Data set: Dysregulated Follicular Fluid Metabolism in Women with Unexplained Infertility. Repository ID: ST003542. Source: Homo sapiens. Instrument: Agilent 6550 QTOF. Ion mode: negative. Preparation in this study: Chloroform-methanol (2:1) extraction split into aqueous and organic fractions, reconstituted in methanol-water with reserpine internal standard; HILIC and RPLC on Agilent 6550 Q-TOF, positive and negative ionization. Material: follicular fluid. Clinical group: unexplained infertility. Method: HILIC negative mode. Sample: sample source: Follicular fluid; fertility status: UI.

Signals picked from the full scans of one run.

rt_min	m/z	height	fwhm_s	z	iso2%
1.79	935.0294	2.1e3	79	-	-
1.79	923.0218	2.1e3	23	-	-
1.79	951.0247	2.0e3	57	-	-
1.79	957.0251	2.0e3	31	-	-
1.79	975.0284	1.9e3	39	-	-
1.79	989.0291	1.9e3	55	-	-
1.79	921.0281	1.8e3	203	-	-
1.79	963.0311	1.8e3	39	-	-
1.79	929.0239	1.7e3	65	-	-
1.79	973.0249	1.7e3	14	-	-
1.79	903.0240	1.7e3	52	-	-
1.79	851.0215	1.7e3	63	-	-
1.79	847.0172	1.7e3	23	-	-
1.79	765.0203	1.6e3	59	-	-
1.79	859.0241	1.6e3	39	-	-
1.79	857.0240	1.5e3	107	-	-
1.79	919.0279	1.5e3	41	-	-
1.79	753.0167	1.5e3	26	-	-
1.79	829.0232	1.5e3	45	-	-
1.79	841.0255	1.5e3	96	-	-
1.79	733.0175	1.4e3	26	-	-
1.79	775.0121	1.3e3	18	-	-
1.86	733.5408	2.0e3	45	-	-
1.86	359.2303	1.9e3	17	-	-
1.86	568.4604	1.6e3	22	-	-
1.86	152.0336	1.3e3	40	-	-
1.90	427.2115	2.6e3	23	-	-
1.90	423.3422	2.6e3	36	-	-
1.90	451.3711	2.2e3	50	-	-
1.90	361.2353	1.9e3	34	-	-
1.90	439.3375	1.9e3	144	-	-
1.90	107.0479	1.8e3	36	-	-
1.90	533.3794	1.4e3	18	-	-
1.90	207.1365	1.4e3	18	-	-
1.99	151.0373	2.4e3	29	-	-
1.99	441.1931	2.3e3	27	-	-
1.99	165.0386	2.3e3	18	-	-
1.99	419.3122	2.2e3	29	-	-
1.99	580.4955	2.1e3	45	-	-
1.99	572.4934	2.1e3	45	-	-
1.99	383.3483	1.9e3	25	-	-
1.99	581.5145	1.9e3	93	-	-
1.99	601.5215	1.8e3	15	-	-
1.99	197.0651	1.8e3	27	-	-
1.99	327.2862	1.7e3	18	-	-
1.99	854.6588	1.6e3	15	-	-
1.99	242.1731	1.5e3	27	-	-
1.99	433.3280	1.4e3	15	-	-
2.04	553.4720	1.9e3	36	-	-
2.04	310.1720	1.4e3	19	-	-
2.04	609.4672	1.4e3	23	-	-
2.11	716.5156	2.5e3	102	1	-
2.11	353.1973	2.4e3	22	-	-
2.11	609.5511	1.2e3	36	-	-
2.11	839.0236	1.1e3	44	-	-
2.16	866.5374	2.6e3	28	1	-
2.16	882.6089	2.6e3	36	-	-
2.16	884.6201	2.3e3	27	-	-
2.16	266.1474	2.2e3	142	-	-
2.16	900.4920	1.8e3	22	-	-
2.16	875.4875	1.6e3	33	-	-
2.16	898.4857	1.6e3	33	-	-
2.16	910.6328	1.6e3	19	-	-
2.16	886.6333	1.5e3	31	-	-
2.16	875.5941	1.4e3	21	-	-
2.16	914.6584	1.4e3	22	-	-
2.16	864.5204	1.2e3	24	-	-
2.16	969.0333	9.2e2	31	-	-
2.23	209.1515	2.8e3	51	-	-
2.23	814.5839	2.7e3	28	1	-
2.23	888.5373	2.1e3	36	-	-
2.23	811.5602	1.7e3	28	-	-
2.23	485.2786	1.7e3	43	-	-
2.23	886.5240	1.6e3	21	-	-
2.31	786.5578	2.8e3	28	1	100
2.31	728.5445	2.2e3	110	-	-
2.31	815.5264	2.2e3	38	-	-
2.31	809.5526	2.0e3	38	-	-
2.31	882.5164	1.3e3	40	-	-
2.31	913.5928	1.3e3	21	-	-
2.31	847.0244	1.2e3	25	-	-
2.31	888.6447	1.2e3	15	-	-
2.31	911.5814	1.1e3	17	-	-
2.31	917.0229	9.4e2	17	-	-
2.36	862.5139	1.5e3	21	-	-
2.36	861.5152	1.3e3	16	-	-
2.36	895.4878	1.2e3	21	-	-
2.36	898.5802	1.1e3	28	-	-
2.36	843.0253	1.0e3	33	-	-
2.36	893.0299	1.0e3	25	-	-
2.36	983.0345	9.6e2	28	-	-
2.45	464.3100	2.4e3	74	-	-
2.45	756.5462	1.7e3	41	-	-
2.45	867.4610	1.5e3	33	-	-
2.45	989.0357	1.0e3	40	-	-
2.50	718.5305	1.9e3	48	-	-
2.50	713.4690	1.8e3	23	-	-
2.50	755.5462	1.4e3	31	-	-
2.58	383.2322	2.8e3	20	-	-
2.58	584.3401	2.4e3	71	-	-
